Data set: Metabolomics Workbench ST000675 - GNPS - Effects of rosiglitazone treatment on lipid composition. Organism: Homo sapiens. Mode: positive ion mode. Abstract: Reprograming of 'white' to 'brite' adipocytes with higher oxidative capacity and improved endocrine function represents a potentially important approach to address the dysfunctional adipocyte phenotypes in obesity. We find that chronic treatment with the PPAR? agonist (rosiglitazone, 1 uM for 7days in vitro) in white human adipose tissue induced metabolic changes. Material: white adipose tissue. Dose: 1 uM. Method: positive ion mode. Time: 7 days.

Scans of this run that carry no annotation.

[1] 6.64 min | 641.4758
MZ <- c(265.257, 309.279, 624.308, 624.336, 641.474)
I <- c(6, 84, 4, 3, 100)

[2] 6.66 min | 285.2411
MZ <- c(57.039, 57.074, 85.103, 95.088, 142.086, 155.072, 201.123, 203.069, 239.122, 249.185, 253.115, 268.152, 268.169, 285.243)
I <- c(4, 9, 2, 3, 4, 6, 17, 11, 8, 3, 3, 11, 6, 100)

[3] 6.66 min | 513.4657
MZ <- c(257.215, 285.240, 285.256, 313.269, 495.441)
I <- c(21, 22, 4, 5, 100)

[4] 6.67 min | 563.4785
MZ <- c(59.065, 285.245, 414.334, 427.363, 445.365, 503.420, 545.438, 545.462, 545.479, 563.472)
I <- c(20, 7, 19, 17, 62, 32, 15, 7, 5, 100)

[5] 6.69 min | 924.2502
MZ <- c(221.090, 267.004, 281.054, 309.272, 341.018, 355.071, 371.085, 371.106, 429.077, 445.112, 445.140, 828.640, 870.705, 889.229)
I <- c(13, 28, 32, 20, 29, 99, 11, 74, 100, 69, 24, 8, 34, 9)

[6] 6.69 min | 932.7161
MZ <- c(293.211, 587.464, 591.497, 601.451, 603.472, 605.474, 641.452, 659.448, 797.583, 879.657, 881.665, 897.678, 915.685, 932.715)
I <- c(10, 4, 3, 2, 3, 31, 3, 29, 3, 5, 2, 30, 11, 100)

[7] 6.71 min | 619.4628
MZ <- c(309.280, 619.461)
I <- c(100, 90)

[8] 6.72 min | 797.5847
MZ <- c(184.073, 524.360, 578.511, 580.539, 625.516, 656.549, 749.493, 762.549, 786.591, 797.596)
I <- c(13, 3, 2, 2, 7, 3, 7, 3, 48, 100)

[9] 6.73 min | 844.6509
MZ <- c(184.073, 786.594, 844.644)
I <- c(12, 100, 22)

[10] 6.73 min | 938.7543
MZ <- c(467.369, 547.401, 575.501, 589.480, 591.497, 607.476, 629.456, 785.609, 867.688, 885.705, 903.717, 921.489, 921.680, 938.745)
I <- c(5, 6, 5, 5, 9, 6, 5, 7, 10, 32, 15, 8, 9, 100)

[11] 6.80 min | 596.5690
MZ <- c(245.225, 263.235, 299.220, 325.237, 353.269, 379.283, 381.302, 407.315, 409.329, 435.340, 463.378, 491.409, 519.439, 561.476)
I <- c(6, 10, 67, 22, 18, 100, 9, 37, 12, 10, 8, 38, 54, 8)

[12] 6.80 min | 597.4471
MZ <- c(59.066, 299.218, 300.228, 309.276, 354.269, 379.288, 380.287, 408.318, 409.324, 410.341, 436.354, 464.376, 492.408, 520.442)
I <- c(42, 47, 39, 100, 20, 40, 70, 60, 25, 25, 23, 22, 48, 71)

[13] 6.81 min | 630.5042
MZ <- c(207.116, 215.178, 223.143, 239.180, 285.242, 293.234, 311.232, 311.247, 385.265, 385.289, 595.434, 595.467, 613.489, 630.505)
I <- c(3, 6, 5, 3, 90, 3, 15, 7, 12, 3, 13, 44, 29, 100)

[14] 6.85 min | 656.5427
MZ <- c(293.225, 309.043, 311.258, 335.259, 337.267, 383.276, 385.274, 467.404, 495.436, 591.371, 621.418, 621.484, 621.534, 639.495)
I <- c(4, 6, 100, 5, 3, 4, 18, 3, 3, 8, 4, 18, 4, 23)

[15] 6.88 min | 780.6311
MZ <- c(279.233, 463.346, 465.358, 467.374, 481.347, 493.392, 507.368, 573.478, 591.494, 608.562, 745.593, 762.635, 763.606, 780.628)
I <- c(4, 3, 4, 25, 4, 3, 41, 3, 27, 3, 5, 3, 34, 100)

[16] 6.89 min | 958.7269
MZ <- c(293.212, 613.481, 615.497, 627.465, 629.470, 631.488, 641.447, 659.449, 870.598, 905.694, 907.687, 923.691, 941.698, 958.721)
I <- c(9, 5, 2, 3, 2, 26, 2, 20, 3, 2, 2, 20, 8, 100)

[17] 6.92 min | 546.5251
MZ <- c(100.116, 250.250, 262.254, 264.272, 280.268, 285.239, 286.250, 287.245, 299.257, 300.251, 405.366, 511.462, 529.392, 546.518)
I <- c(8, 7, 50, 21, 8, 5, 10, 5, 5, 5, 25, 53, 17, 100)

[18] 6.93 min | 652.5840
MZ <- c(88.078, 88.114, 184.068, 339.289, 341.295, 466.322, 501.395, 607.403, 617.508, 635.469, 635.505)
I <- c(17, 100, 5, 5, 8, 4, 4, 5, 66, 7, 7)

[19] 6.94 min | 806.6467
MZ <- c(233.230, 353.263, 491.373, 493.389, 505.761, 507.369, 533.379, 591.499, 617.511, 748.603, 771.571, 771.615, 789.613, 806.643)
I <- c(2, 2, 6, 26, 3, 42, 5, 3, 30, 2, 4, 4, 36, 100)

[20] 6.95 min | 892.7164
MZ <- c(505.368, 547.477, 561.449, 563.466, 577.444, 589.482, 601.445, 605.483, 629.471, 733.538, 839.672, 857.679, 875.696, 892.711)
I <- c(6, 9, 8, 13, 5, 8, 18, 4, 13, 4, 9, 46, 4, 100)

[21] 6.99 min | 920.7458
MZ <- c(575.500, 578.577, 591.501, 611.469, 629.459, 753.607, 762.591, 767.610, 785.623, 849.690, 867.701, 885.706, 902.671, 920.734)
I <- c(6, 7, 9, 6, 8, 9, 6, 11, 10, 15, 50, 40, 11, 100)

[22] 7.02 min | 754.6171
MZ <- c(227.128, 365.266, 389.306, 390.307, 391.309, 455.335, 463.339, 481.350, 483.368, 491.372, 509.382, 549.485, 613.550, 719.579)
I <- c(33, 12, 17, 30, 24, 28, 25, 90, 45, 12, 34, 63, 65, 100)

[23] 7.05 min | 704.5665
MZ <- c(311.261, 312.259, 313.266, 339.289, 340.292, 341.295, 364.261, 365.265, 366.265, 392.289, 393.295, 562.529, 563.536, 686.528)
I <- c(7, 13, 9, 29, 48, 34, 14, 24, 13, 4, 5, 6, 100, 4)

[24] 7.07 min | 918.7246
MZ <- c(573.486, 576.567, 587.461, 589.481, 601.442, 603.463, 605.476, 627.459, 629.475, 631.487, 865.684, 883.695, 900.669, 918.723)
I <- c(8, 8, 4, 16, 10, 7, 5, 15, 7, 5, 15, 62, 14, 100)

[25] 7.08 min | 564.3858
MZ <- c(151.077, 163.077, 177.092, 191.106, 205.128, 397.343, 415.358, 416.361, 564.389)
I <- c(20, 4, 5, 9, 5, 8, 100, 9, 79)

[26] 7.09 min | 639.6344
MZ <- c(88.115, 223.046, 264.274, 282.281, 336.178, 453.110, 454.111, 510.186, 534.524, 552.525, 566.250, 622.314, 622.414, 639.633)
I <- c(29, 8, 6, 5, 4, 4, 10, 15, 23, 6, 8, 88, 16, 100)

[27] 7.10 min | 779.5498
MZ <- c(227.202, 309.280, 389.304, 390.305, 391.280, 416.331, 506.357, 513.309, 579.549, 638.553, 744.602, 744.635, 761.553)
I <- c(5, 12, 88, 100, 34, 4, 6, 12, 6, 61, 6, 3, 3)

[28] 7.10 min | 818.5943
MZ <- c(505.373, 521.388, 575.498, 599.517, 633.579, 758.495, 759.518, 783.639, 801.623, 818.592)
I <- c(3, 4, 7, 4, 100, 20, 6, 6, 7, 94)

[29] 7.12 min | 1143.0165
MZ <- c(184.085, 264.269, 309.274, 310.290, 516.502, 534.524, 552.531, 589.477, 1134.294, 1143.028)
I <- c(5, 5, 4, 5, 8, 100, 56, 4, 6, 7)

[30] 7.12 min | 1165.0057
MZ <- c(574.514, 613.477, 1164.999)
I <- c(100, 84, 70)
